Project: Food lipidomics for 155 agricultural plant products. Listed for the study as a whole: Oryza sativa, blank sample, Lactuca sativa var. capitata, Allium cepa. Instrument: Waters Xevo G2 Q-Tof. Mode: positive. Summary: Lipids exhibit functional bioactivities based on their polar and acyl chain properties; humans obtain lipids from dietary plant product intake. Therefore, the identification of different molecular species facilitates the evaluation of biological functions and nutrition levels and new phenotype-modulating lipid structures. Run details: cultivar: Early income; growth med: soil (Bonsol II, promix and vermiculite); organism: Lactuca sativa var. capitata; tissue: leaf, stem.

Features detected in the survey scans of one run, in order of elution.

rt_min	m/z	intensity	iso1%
0.07	170.134	4.8e2	-
0.08	188.958	5.5e2	-
0.10	149.024	3.3e2	-
0.11	190.961	5.6e2	-
0.12	188.955	6.5e2	-
0.14	144.983	1.3e3	-
0.15	147.932	8.4e2	-
0.15	170.130	6.5e2	-
0.15	149.932	7.2e2	-
0.15	190.957	4.9e2	-
0.17	190.961	7.3e2	-
0.17	118.087	4.8e2	-
0.18	253.181	3.9e2	-
0.18	188.959	7.8e2	-
0.18	146.981	5.6e2	-
0.21	197.003	5.1e2	-
0.21	171.151	4.1e2	-
0.21	169.133	4.2e2	-
0.21	144.982	1.0e3	-
0.21	196.999	4.3e2	-
0.22	170.131	4.0e2	-
0.23	207.161	3.1e2	-
0.23	366.111	5.2e2	-
0.23	203.114	4.6e2	-
0.23	382.093	3.3e2	-
0.24	412.106	3.3e2	-
0.24	331.084	6.2e2	-
0.24	325.105	4.3e2	-
0.24	430.183	3.5e2	-
0.25	387.143	1.0e3	-
0.25	521.088	7.6e2	-
0.25	292.055	5.2e2	-
0.25	413.122	1.3e3	-
0.25	425.161	6.6e2	-
0.25	123.057	5.4e2	-
0.25	393.159	4.6e2	-
0.25	217.103	3.3e2	-
0.26	319.112	6.2e2	-
0.26	622.143	5.6e2	-
0.26	205.109	5.6e2	-
0.26	239.149	4.3e2	-
0.26	500.165	3.0e2	-
0.26	156.043	1.3e3	-
0.26	409.173	1.2e3	-
0.26	233.081	8.7e2	-
0.26	565.173	6.7e2	-
0.26	199.172	4.0e2	-
0.26	138.054	3.0e2	-
0.27	127.040	1.6e3	-
0.27	195.125	8.7e2	-
0.27	336.115	8.1e2	-
0.27	321.129	5.0e2	-
0.27	483.128	4.7e2	-
0.27	235.077	4.4e2	-
0.27	188.961	3.6e2	-
0.27	221.024	3.2e2	-
0.27	156.157	3.1e2	-
0.27	277.104	8.0e2	-
0.27	268.106	6.4e2	-
0.27	151.100	5.2e2	-
0.27	157.084	5.0e2	-
0.27	239.075	4.8e2	-
0.27	143.035	4.3e2	-
0.27	704.252	4.0e2	-
0.27	156.162	3.6e2	-
0.27	180.088	1.2e3	-
0.27	239.144	8.3e2	-
0.27	231.090	5.2e2	-
0.27	373.129	4.8e2	-
0.27	132.101	4.4e2	-
0.27	194.119	3.9e2	-
0.27	233.065	3.7e2	-
0.27	183.101	3.4e2	-
0.27	122.926	3.1e2	-
0.28	118.087	1.1e3	-
0.28	425.156	8.7e2	-
0.28	602.207	5.6e2	-
0.28	622.152	4.1e2	-
0.28	489.195	4.0e2	-
0.28	451.187	3.7e2	-
0.28	204.055	3.2e2	-
0.28	145.050	1.2e3	-
0.28	259.024	1.2e3	-
0.28	217.074	7.3e2	-
0.28	231.101	5.5e2	-
0.28	130.050	4.2e2	-
0.28	287.097	4.1e2	-
0.28	361.155	3.7e2	-
0.28	117.095	3.3e2	-
0.28	241.151	3.0e2	-
0.29	130.159	1.3e3	-
0.29	373.118	5.8e2	-
0.29	259.098	1.4e3	-
0.29	327.208	1.3e3	-
0.29	130.162	1.1e3	-
0.29	303.086	8.5e2	-
0.29	135.099	8.2e2	-
0.29	305.061	8.2e2	-
0.29	331.065	7.3e2	-
0.29	317.104	6.4e2	-
0.29	413.160	5.8e2	-
0.29	149.929	4.3e2	-
0.29	395.074	4.2e2	-
0.29	365.144	3.8e2	-
0.30	261.112	1.5e3	-
0.30	183.187	1.5e3	-
0.30	217.068	1.2e3	-
0.30	263.131	1.1e3	-
0.30	190.098	1.0e3	-
0.30	212.123	9.8e2	-
0.30	150.057	9.3e2	-
0.30	239.151	7.9e2	-
0.30	319.044	7.4e2	-
0.30	401.162	6.7e2	34
0.30	279.110	6.4e2	-
0.30	295.092	6.2e2	-
0.30	445.205	5.9e2	-
0.30	410.165	3.5e2	-
0.30	363.140	1.5e3	-
0.30	411.139	1.2e3	25
0.30	301.108	8.5e2	-
0.30	203.121	6.7e2	-
0.30	194.154	5.9e2	-
0.30	247.044	5.4e2	-
0.30	359.111	4.9e2	-
0.30	224.075	4.3e2	-
0.30	205.111	3.3e2	-
0.30	213.152	3.1e2	-
0.30	361.169	3.0e2	-
0.30	401.153	1.2e3	-
0.30	135.103	8.1e2	-
0.30	183.103	5.7e2	-
0.30	389.128	5.0e2	-
0.30	431.178	4.6e2	-
0.30	233.069	3.7e2	-
0.30	361.122	3.3e2	-
0.30	347.172	3.1e2	-
0.31	189.040	1.5e3	-
0.31	200.071	1.3e3	-
0.31	331.117	1.2e3	-
0.31	409.160	1.1e3	-
0.31	387.136	1.0e3	-
0.31	345.131	9.0e2	-
0.31	431.137	5.2e2	-
0.31	243.050	4.1e2	-
0.31	179.110	3.7e2	-
0.31	104.111	3.7e2	-
0.31	489.201	6.7e2	-
0.31	213.112	6.2e2	-
0.31	239.128	5.7e2	-
0.31	117.091	5.5e2	-
0.31	263.015	5.4e2	-
0.31	180.089	4.7e2	-
0.31	127.043	4.6e2	-
0.31	413.174	3.5e2	-
0.31	161.043	3.2e2	-
0.32	225.148	1.0e3	-
0.32	211.133	7.7e2	-
0.32	359.141	7.6e2	-
0.32	155.107	7.4e2	-
0.32	427.169	6.9e2	-
0.32	191.143	6.3e2	-
0.32	127.039	5.5e2	-
0.32	387.151	5.4e2	-
0.32	279.126	5.2e2	-
0.32	333.130	4.9e2	-
0.32	565.165	4.2e2	-
0.32	623.139	3.9e2	-
0.32	151.111	3.8e2	-
0.32	412.150	3.4e2	-
0.32	444.204	1.1e3	-
0.32	197.117	1.1e3	-
0.32	181.087	6.7e2	-
0.32	347.165	6.4e2	-
0.32	328.209	5.5e2	-
0.32	195.142	5.0e2	-
0.32	173.118	4.9e2	-
0.32	477.147	4.3e2	-
0.32	209.197	4.0e2	-
0.32	195.103	3.7e2	-
0.32	303.144	3.6e2	-
0.33	182.191	1.3e3	-
0.33	365.107	1.2e3	-
0.33	209.151	1.0e3	-
0.33	247.066	9.0e2	-
0.33	170.130	7.0e2	-
0.33	169.121	5.7e2	-
0.33	199.172	4.0e2	-
0.33	315.142	3.7e2	-
0.33	417.187	3.7e2	-
0.33	429.193	3.3e2	-
0.33	263.128	1.5e3	-
0.33	208.133	1.5e3	-
0.33	251.185	1.3e3	-
0.33	416.176	9.1e2	-
0.33	207.156	9.1e2	-
0.33	268.103	9.1e2	-
0.33	622.138	8.4e2	-
0.33	275.172	8.0e2	-
0.33	190.959	7.6e2	-
